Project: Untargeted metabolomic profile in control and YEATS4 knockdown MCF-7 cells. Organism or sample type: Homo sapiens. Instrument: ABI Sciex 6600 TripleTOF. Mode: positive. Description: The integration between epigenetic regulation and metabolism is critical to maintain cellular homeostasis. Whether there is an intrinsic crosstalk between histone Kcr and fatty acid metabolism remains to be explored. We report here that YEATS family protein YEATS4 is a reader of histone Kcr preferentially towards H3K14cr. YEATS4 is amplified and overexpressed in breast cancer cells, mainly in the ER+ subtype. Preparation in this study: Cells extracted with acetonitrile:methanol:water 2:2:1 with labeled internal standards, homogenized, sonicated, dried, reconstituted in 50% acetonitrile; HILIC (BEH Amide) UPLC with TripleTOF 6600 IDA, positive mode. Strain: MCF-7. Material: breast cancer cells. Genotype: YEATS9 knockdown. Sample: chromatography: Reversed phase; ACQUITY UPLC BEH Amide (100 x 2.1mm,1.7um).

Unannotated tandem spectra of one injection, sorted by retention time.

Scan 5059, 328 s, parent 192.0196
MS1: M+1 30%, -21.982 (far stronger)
DOMINANT [50-100%] | 44.050,81.070,90.058,119.055,147.107
MAJOR [15-50%] | 95.898,96.034,97.081,103.038,105.044,114.038,114.947,116.113,124.094

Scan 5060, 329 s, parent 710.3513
DOMINANT [50-100%] | 591.094,710.357
MAJOR [15-50%] | 547.076
MINOR [4-15%] | 170.034,195.991,211.190,233.776,242.152,249.004,260.048,385.735,414.997,428.007,503.055

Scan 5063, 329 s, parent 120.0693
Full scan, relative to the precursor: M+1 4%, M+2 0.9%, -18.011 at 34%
DOMINANT [50-100%] | 56.051
MAJOR [15-50%] | 74.062
MINOR [4-15%] | 57.035

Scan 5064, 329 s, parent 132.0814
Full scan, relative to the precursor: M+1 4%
DOMINANT [50-100%] | 44.050
MAJOR [15-50%] | 43.030
MINOR [4-15%] | 90.058

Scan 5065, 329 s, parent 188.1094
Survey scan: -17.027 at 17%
DOMINANT [50-100%] | 84.047
MINOR [4-15%] | 130.055

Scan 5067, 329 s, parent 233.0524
DOMINANT [50-100%] | 84.083,113.991
MAJOR [15-50%] | 56.967,72.959
MINOR [4-15%] | 56.054,68.058,69.996,85.050,86.032,88.044,102.069,103.057,109.991,126.098

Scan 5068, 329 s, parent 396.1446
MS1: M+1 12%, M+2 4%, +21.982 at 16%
DOMINANT [50-100%] | 189.024
MINOR [4-15%] | 113.988,233.052

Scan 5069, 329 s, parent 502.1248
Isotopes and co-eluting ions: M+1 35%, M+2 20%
DOMINANT [50-100%] | 189.026
MAJOR [15-50%] | 155.035,258.062
MINOR [4-15%] | 140.020,151.052,168.028,170.033,183.024,192.023,207.032,213.022,233.054,324.060,399.089

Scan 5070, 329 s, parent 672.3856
DOMINANT [50-100%] | 371.166,470.252,541.293
MAJOR [15-50%] | 195.985,243.107,258.114,260.132,340.151,442.248,597.230,597.721
MINOR [4-15%] | 180.014,194.902,198.020

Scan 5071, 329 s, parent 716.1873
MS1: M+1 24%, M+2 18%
DOMINANT [50-100%] | 597.127
MAJOR [15-50%] | 716.186
MINOR [4-15%] | 421.005,478.062,553.108,559.150,575.155,580.062,595.243,629.090
TRACE [0-4%] | 169.906,170.948,180.014,182.009

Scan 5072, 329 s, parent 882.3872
DOMINANT [50-100%] | 882.386
MAJOR [15-50%] | 159.203,180.004,195.985,597.134,644.117,716.332,716.434,741.292,763.112,763.616,863.160
MINOR [4-15%] | 260.966,274.268

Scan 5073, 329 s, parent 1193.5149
DOMINANT [50-100%] | 1193.509
MAJOR [15-50%] | 364.664,715.065,882.378,1015.086,1132.612,1134.661
MINOR [4-15%] | 66.073,168.161,179.991,189.784,311.832,331.848,343.385

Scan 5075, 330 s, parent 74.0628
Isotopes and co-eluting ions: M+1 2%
DOMINANT [50-100%] | 56.051,57.035
MAJOR [15-50%] | 43.018,44.053,45.036
MINOR [4-15%] | 41.002,42.012,42.208,44.759,45.429,54.009,58.032,59.038,74.063

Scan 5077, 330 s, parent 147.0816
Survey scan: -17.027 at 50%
DOMINANT [50-100%] | 42.034,56.049,60.046,84.082
MAJOR [15-50%] | 64.930
MINOR [4-15%] | 43.018,44.052,55.056,61.030,67.054,83.060,99.056,101.073,105.954

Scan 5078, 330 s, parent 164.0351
DOMINANT [50-100%] | 62.984

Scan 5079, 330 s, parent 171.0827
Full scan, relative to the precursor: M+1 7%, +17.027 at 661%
DOMINANT [50-100%] | 84.047
MAJOR [15-50%] | 62.985
MINOR [4-15%] | 41.038,42.036,43.023,46.068,55.054,56.050,57.966,65.039,65.962,71.048,97.078,125.094

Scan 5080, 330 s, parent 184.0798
DOMINANT [50-100%] | 86.099,125.003
MAJOR [15-50%] | 71.073,98.990
MINOR [4-15%] | 45.035,60.084,80.976,83.000,101.011,104.109,111.007,139.012,166.072

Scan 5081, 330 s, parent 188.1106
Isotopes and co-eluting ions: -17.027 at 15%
DOMINANT [50-100%] | 84.047
MINOR [4-15%] | 130.055
TRACE [0-4%] | 85.030

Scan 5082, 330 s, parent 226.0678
DOMINANT [50-100%] | 84.047
MINOR [4-15%] | 85.030,130.055,171.086
TRACE [0-4%] | 56.052,60.046,99.060,101.075,102.065,102.970,111.059,120.063,143.080

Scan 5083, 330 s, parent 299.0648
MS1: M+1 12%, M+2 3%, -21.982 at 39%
DOMINANT [50-100%] | 153.985
MAJOR [15-50%] | 211.012
TRACE [0-4%] | 192.994

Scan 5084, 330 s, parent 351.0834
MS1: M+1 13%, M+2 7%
DOMINANT [50-100%] | 153.985,214.065,232.079,247.012,333.176
MAJOR [15-50%] | 62.981,104.013,120.007,174.044,175.962,192.076,211.006,280.141,333.030

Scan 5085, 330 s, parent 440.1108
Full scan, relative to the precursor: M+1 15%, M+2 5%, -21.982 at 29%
DOMINANT [50-100%] | 277.014,321.049
MAJOR [15-50%] | 164.030,232.990,251.002,308.032,352.057,396.088
MINOR [4-15%] | 120.003,211.010,255.043,295.035,440.105

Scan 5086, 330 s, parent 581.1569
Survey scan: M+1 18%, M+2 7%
DOMINANT [50-100%] | 440.105,462.096
MAJOR [15-50%] | 277.021,374.039,396.074,418.064
MINOR [4-15%] | 164.039,232.992,299.000,321.054,330.003,348.026,352.054,537.123

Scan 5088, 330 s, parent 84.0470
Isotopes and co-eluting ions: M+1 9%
DOMINANT [50-100%] | 42.035
MAJOR [15-50%] | 41.041,56.053
MINOR [4-15%] | 41.909,43.057,44.992,46.975,49.040,51.997,52.919,54.955,60.922,79.880,84.048

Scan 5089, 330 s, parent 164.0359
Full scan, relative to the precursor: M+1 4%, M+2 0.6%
DOMINANT [50-100%] | 62.983

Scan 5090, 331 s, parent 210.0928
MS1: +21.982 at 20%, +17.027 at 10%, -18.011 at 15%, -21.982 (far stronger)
DOMINANT [50-100%] | 62.983
MAJOR [15-50%] | 56.965,59.052,106.090,124.039,130.132,180.104
MINOR [4-15%] | 70.070,74.047,87.896,88.069,123.078,153.969,163.031

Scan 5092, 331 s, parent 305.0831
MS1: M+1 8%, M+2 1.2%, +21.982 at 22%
DOMINANT [50-100%] | 164.035
MAJOR [15-50%] | 120.006
MINOR [4-15%] | 62.983

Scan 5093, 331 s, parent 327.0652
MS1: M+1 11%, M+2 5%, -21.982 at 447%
DOMINANT [50-100%] | 141.987,164.033
MAJOR [15-50%] | 120.004
MINOR [4-15%] | 62.982,98.987,112.966,117.991,159.998,209.984,239.009

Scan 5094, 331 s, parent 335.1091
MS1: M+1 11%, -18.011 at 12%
DOMINANT [50-100%] | 335.110
MINOR [4-15%] | 203.057,317.085
TRACE [0-4%] | 88.968,118.998,120.003,127.026,128.957,130.093,131.150,139.097,141.989,144.926,148.176

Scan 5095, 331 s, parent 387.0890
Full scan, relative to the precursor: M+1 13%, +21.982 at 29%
DOMINANT [50-100%] | 164.035
MINOR [4-15%] | 62.983,120.006
TRACE [0-4%] | 335.110

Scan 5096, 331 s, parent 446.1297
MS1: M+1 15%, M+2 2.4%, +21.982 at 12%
DOMINANT [50-100%] | 164.035
MAJOR [15-50%] | 305.079
MINOR [4-15%] | 120.007

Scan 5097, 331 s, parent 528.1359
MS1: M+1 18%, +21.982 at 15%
DOMINANT [50-100%] | 164.033,305.084,446.131
MINOR [4-15%] | 128.957,327.068,336.029,341.902,380.050,387.094,424.088,468.103

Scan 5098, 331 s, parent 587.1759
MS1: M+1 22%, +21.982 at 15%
DOMINANT [50-100%] | 164.032,446.131
MAJOR [15-50%] | 305.081
MINOR [4-15%] | 128.957,340.887,387.094,402.118,422.914,431.766,528.210,587.172
TRACE [0-4%] | 130.144,201.838,205.980

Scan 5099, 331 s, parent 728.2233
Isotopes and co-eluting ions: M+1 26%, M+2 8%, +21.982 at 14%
DOMINANT [50-100%] | 446.125
MAJOR [15-50%] | 82.992,120.003,164.035,270.129,305.086,307.090,519.957,537.722,585.460,587.155,600.693,609.148,728.218

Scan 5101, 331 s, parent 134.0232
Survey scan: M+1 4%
DOMINANT [50-100%] | 41.957,43.032,48.935,50.914,52.069,58.002,59.990,61.087,62.892,64.035,65.026,67.100,69.943,87.885

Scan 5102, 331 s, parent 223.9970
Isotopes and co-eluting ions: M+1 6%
DOMINANT [50-100%] | 117.991,118.998
MAJOR [15-50%] | 53.994,59.050,86.058,89.965,138.124,140.063,148.880,150.029,164.929,192.814,204.834,206.109

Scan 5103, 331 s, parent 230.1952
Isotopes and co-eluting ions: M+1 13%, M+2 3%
DOMINANT [50-100%] | 100.077
MAJOR [15-50%] | 72.046
MINOR [4-15%] | 58.065,62.985,84.963,101.970,114.095,117.994,119.001,128.956,186.077,205.017,213.163
TRACE [0-4%] | 145.955

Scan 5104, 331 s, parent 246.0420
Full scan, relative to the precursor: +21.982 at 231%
DOMINANT [50-100%] | 62.983,120.006,164.033

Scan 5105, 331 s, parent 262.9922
DOMINANT [50-100%] | 120.007,164.035
MAJOR [15-50%] | 62.984,104.995,132.083
MINOR [4-15%] | 61.971,68.916,90.058,110.070,116.978,120.985,147.897,157.971,186.801

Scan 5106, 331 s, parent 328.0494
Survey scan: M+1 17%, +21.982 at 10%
DOMINANT [50-100%] | 164.035
MAJOR [15-50%] | 120.006
MINOR [4-15%] | 62.982
TRACE [0-4%] | 141.989

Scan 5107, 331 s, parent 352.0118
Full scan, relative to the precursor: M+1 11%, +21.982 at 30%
DOMINANT [50-100%] | 128.957
MINOR [4-15%] | 104.996,164.033

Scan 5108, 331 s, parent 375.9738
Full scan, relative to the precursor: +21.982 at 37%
DOMINANT [50-100%] | 128.957
MINOR [4-15%] | 129.962,246.948,287.952
TRACE [0-4%] | 223.964,234.925,305.961

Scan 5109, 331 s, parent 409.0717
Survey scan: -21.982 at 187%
DOMINANT [50-100%] | 134.021,141.989,239.009
MAJOR [15-50%] | 128.956,164.035,244.944,245.056,257.020,283.039,297.015,321.024
MINOR [4-15%] | 117.994,160.003,186.022

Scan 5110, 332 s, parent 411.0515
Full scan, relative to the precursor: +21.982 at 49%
DOMINANT [50-100%] | 128.954,164.033,165.038
MAJOR [15-50%] | 305.020
MINOR [4-15%] | 104.995,120.007,134.021,141.987,226.017,237.998,247.016,260.989,279.003,323.039

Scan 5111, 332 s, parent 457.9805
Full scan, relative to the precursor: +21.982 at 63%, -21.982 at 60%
DOMINANT [50-100%] | 128.957,287.950
MAJOR [15-50%] | 164.032,369.959
MINOR [4-15%] | 129.958,165.039,176.046,234.931,292.960,305.084,305.956,316.945,317.090,331.979

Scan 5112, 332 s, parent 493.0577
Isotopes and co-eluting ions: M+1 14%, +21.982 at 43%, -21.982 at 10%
DOMINANT [50-100%] | 128.957,349.049
MAJOR [15-50%] | 164.033,165.036,305.022,352.004
MINOR [4-15%] | 104.993,120.007,134.024,230.026,246.043,322.002,373.156,387.036

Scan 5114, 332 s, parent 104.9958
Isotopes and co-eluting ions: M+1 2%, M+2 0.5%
DOMINANT [50-100%] | 40.005,41.919,42.977,44.921,45.984,46.948,50.041,51.909,52.925,53.035,56.945,60.086,81.938,83.908

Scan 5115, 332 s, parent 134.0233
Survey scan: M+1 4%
DOMINANT [50-100%] | 40.924,43.021,43.970,48.964,50.928,51.977,53.024,54.057,55.914,56.081,58.044,61.946,63.012,103.121

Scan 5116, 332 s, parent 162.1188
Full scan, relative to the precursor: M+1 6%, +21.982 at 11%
DOMINANT [50-100%] | 43.019,60.082,85.030,102.093,103.042
MAJOR [15-50%] | 57.035,58.066,162.120
MINOR [4-15%] | 44.050,45.058,59.074
TRACE [0-4%] | 41.039

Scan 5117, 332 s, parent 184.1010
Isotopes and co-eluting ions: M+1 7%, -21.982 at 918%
DOMINANT [50-100%] | 60.084,85.030,102.093
MAJOR [15-50%] | 57.034,58.067,103.042,125.028,162.120
MINOR [4-15%] | 44.048,59.078,59.903,71.076,83.001,96.076

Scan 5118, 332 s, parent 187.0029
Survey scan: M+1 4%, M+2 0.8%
DOMINANT [50-100%] | 104.993

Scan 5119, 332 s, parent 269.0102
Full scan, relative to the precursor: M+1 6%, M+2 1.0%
DOMINANT [50-100%] | 104.996

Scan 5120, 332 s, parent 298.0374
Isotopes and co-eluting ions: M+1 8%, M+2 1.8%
DOMINANT [50-100%] | 134.022
MAJOR [15-50%] | 104.995

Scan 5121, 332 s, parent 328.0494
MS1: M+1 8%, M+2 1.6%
DOMINANT [50-100%] | 164.035
MAJOR [15-50%] | 120.007
MINOR [4-15%] | 62.983,134.022

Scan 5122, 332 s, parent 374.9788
DOMINANT [50-100%] | 128.958

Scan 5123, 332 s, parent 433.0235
DOMINANT [50-100%] | 104.996,187.003
MINOR [4-15%] | 128.958,269.010

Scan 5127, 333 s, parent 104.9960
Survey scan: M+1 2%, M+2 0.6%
DOMINANT [50-100%] | 87.959
MAJOR [15-50%] | 41.930,42.936,44.053,44.962,47.917,53.936,57.960,59.072,60.083,60.907,61.088,61.902,64.975

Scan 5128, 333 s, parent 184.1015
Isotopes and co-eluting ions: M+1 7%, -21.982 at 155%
DOMINANT [50-100%] | 102.093,125.024
MAJOR [15-50%] | 59.075
MINOR [4-15%] | 69.056,73.989,82.091,103.020,109.048,111.011,124.139,129.077,129.931,145.026,163.985

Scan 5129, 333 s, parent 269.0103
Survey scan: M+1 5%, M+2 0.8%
DOMINANT [50-100%] | 104.996

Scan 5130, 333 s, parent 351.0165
DOMINANT [50-100%] | 104.996
MINOR [4-15%] | 187.003

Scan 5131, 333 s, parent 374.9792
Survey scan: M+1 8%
DOMINANT [50-100%] | 128.958
MINOR [4-15%] | 104.996

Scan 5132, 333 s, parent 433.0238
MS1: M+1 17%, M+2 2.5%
DOMINANT [50-100%] | 104.996,187.003
MINOR [4-15%] | 269.008

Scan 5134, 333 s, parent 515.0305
DOMINANT [50-100%] | 187.003,269.008
MAJOR [15-50%] | 104.996

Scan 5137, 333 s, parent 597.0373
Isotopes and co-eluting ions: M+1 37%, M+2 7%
DOMINANT [50-100%] | 269.010
MAJOR [15-50%] | 187.003
TRACE [0-4%] | 104.995,433.020

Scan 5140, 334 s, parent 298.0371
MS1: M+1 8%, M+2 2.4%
DOMINANT [50-100%] | 134.024

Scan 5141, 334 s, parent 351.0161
DOMINANT [50-100%] | 104.996
MINOR [4-15%] | 187.003

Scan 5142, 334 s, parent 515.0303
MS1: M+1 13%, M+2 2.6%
DOMINANT [50-100%] | 187.003,269.010
MAJOR [15-50%] | 104.996

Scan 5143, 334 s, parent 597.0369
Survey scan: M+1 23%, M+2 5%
DOMINANT [50-100%] | 269.010
MAJOR [15-50%] | 187.001
TRACE [0-4%] | 104.995,433.020

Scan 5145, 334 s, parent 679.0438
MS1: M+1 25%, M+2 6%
DOMINANT [50-100%] | 269.010,433.023
MINOR [4-15%] | 187.003,292.973,351.019,515.035
TRACE [0-4%] | 128.956

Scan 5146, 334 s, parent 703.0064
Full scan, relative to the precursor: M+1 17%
DOMINANT [50-100%] | 292.973
MAJOR [15-50%] | 374.980,456.987,538.995
MINOR [4-15%] | 128.956,269.008,433.026

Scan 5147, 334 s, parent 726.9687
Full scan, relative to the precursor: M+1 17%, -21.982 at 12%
DOMINANT [50-100%] | 292.973,398.941,480.946,562.963
MAJOR [15-50%] | 316.933,456.987,644.964
MINOR [4-15%] | 128.958,187.007,269.010,374.972,538.992

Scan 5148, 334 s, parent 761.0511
DOMINANT [50-100%] | 269.010,433.023,515.025
MINOR [4-15%] | 187.003,351.017
TRACE [0-4%] | 597.038

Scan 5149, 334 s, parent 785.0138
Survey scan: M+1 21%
DOMINANT [50-100%] | 456.984,538.995
MAJOR [15-50%] | 292.975,374.980,620.999
MINOR [4-15%] | 128.956,269.008,433.020,515.028,703.013
TRACE [0-4%] | 187.001

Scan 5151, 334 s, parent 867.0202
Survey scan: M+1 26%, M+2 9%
DOMINANT [50-100%] | 538.992,620.999,703.009
MAJOR [15-50%] | 456.984,785.020
MINOR [4-15%] | 269.006,292.965,374.980,644.967
TRACE [0-4%] | 186.999,562.953

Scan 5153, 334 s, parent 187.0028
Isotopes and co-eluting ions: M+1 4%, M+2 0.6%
DOMINANT [50-100%] | 104.996

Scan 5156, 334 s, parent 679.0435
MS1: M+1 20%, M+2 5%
DOMINANT [50-100%] | 269.010,433.023
MINOR [4-15%] | 187.003,351.019,515.025

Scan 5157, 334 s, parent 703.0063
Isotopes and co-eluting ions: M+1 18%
DOMINANT [50-100%] | 292.973
MAJOR [15-50%] | 374.980,456.984
MINOR [4-15%] | 128.958,187.001,269.013,538.992
TRACE [0-4%] | 433.020

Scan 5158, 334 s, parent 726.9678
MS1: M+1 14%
DOMINANT [50-100%] | 292.970,398.944,480.946,562.956
MAJOR [15-50%] | 128.955,316.938,374.980,456.981,538.992,644.964
MINOR [4-15%] | 104.996,187.005,269.003
TRACE [0-4%] | 668.917

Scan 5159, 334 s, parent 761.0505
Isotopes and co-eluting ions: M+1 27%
DOMINANT [50-100%] | 269.010,433.023,515.031
MINOR [4-15%] | 186.999,351.017

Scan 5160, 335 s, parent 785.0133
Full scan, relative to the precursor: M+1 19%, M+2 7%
DOMINANT [50-100%] | 456.984,538.995
MAJOR [15-50%] | 292.973,374.980,620.999
MINOR [4-15%] | 128.958,269.008,433.023,515.028,703.009
TRACE [0-4%] | 187.003

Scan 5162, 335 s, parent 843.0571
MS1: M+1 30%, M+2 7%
DOMINANT [50-100%] | 515.031
MAJOR [15-50%] | 433.023
MINOR [4-15%] | 269.006,351.017,597.032,679.045

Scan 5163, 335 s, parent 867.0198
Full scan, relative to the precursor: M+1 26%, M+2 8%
DOMINANT [50-100%] | 538.992,620.999,703.002
MAJOR [15-50%] | 456.984,785.005
MINOR [4-15%] | 269.008,292.975,374.980,433.026,515.028

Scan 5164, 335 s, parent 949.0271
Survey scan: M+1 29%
DOMINANT [50-100%] | 620.999,703.009,785.013
MAJOR [15-50%] | 538.995,867.018
MINOR [4-15%] | 269.013,374.975,456.984,949.022
TRACE [0-4%] | 292.970

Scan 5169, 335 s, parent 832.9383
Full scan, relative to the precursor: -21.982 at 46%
DOMINANT [50-100%] | 586.920,668.924,750.936
MAJOR [15-50%] | 128.958,504.911,709.935
MINOR [4-15%] | 187.006,250.953,269.012,292.975,422.903,669.429,710.433,832.934

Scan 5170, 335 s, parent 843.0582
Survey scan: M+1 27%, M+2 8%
DOMINANT [50-100%] | 515.028
MAJOR [15-50%] | 433.020
MINOR [4-15%] | 269.012,351.016,597.042,679.048

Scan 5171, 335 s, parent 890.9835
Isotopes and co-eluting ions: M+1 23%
DOMINANT [50-100%] | 644.964,726.976
MAJOR [15-50%] | 269.010,433.026,480.940,515.028,562.956,767.973,808.975
MINOR [4-15%] | 187.003,351.011,597.024,685.965,727.469

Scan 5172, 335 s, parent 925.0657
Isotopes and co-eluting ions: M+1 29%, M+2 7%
DOMINANT [50-100%] | 515.028,597.038
MAJOR [15-50%] | 433.020,679.045,761.056
MINOR [4-15%] | 269.005,843.064
TRACE [0-4%] | 351.014,644.960

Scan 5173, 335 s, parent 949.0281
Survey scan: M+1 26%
DOMINANT [50-100%] | 620.996,703.005,785.016
MAJOR [15-50%] | 538.998,867.021
MINOR [4-15%] | 269.008,433.026,456.987,515.031,597.038
TRACE [0-4%] | 292.970,949.030

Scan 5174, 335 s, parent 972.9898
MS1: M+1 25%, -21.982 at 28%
DOMINANT [50-100%] | 726.968,808.975,890.996
MAJOR [15-50%] | 269.010,644.964,703.005,785.016,849.978
MINOR [4-15%] | 538.988,562.949,620.992,767.973,932.002,972.987

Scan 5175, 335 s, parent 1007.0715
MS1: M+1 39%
DOMINANT [50-100%] | 515.028,679.048,843.060
MAJOR [15-50%] | 597.035,761.049
MINOR [4-15%] | 269.012,433.026,808.979,890.983,925.073
TRACE [0-4%] | 1007.061

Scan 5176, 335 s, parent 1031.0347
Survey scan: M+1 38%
DOMINANT [50-100%] | 785.008,867.021
MAJOR [15-50%] | 703.005,949.026
MINOR [4-15%] | 269.010,433.020,515.034,538.998,620.999,679.045,843.064,1031.045
TRACE [0-4%] | 597.035
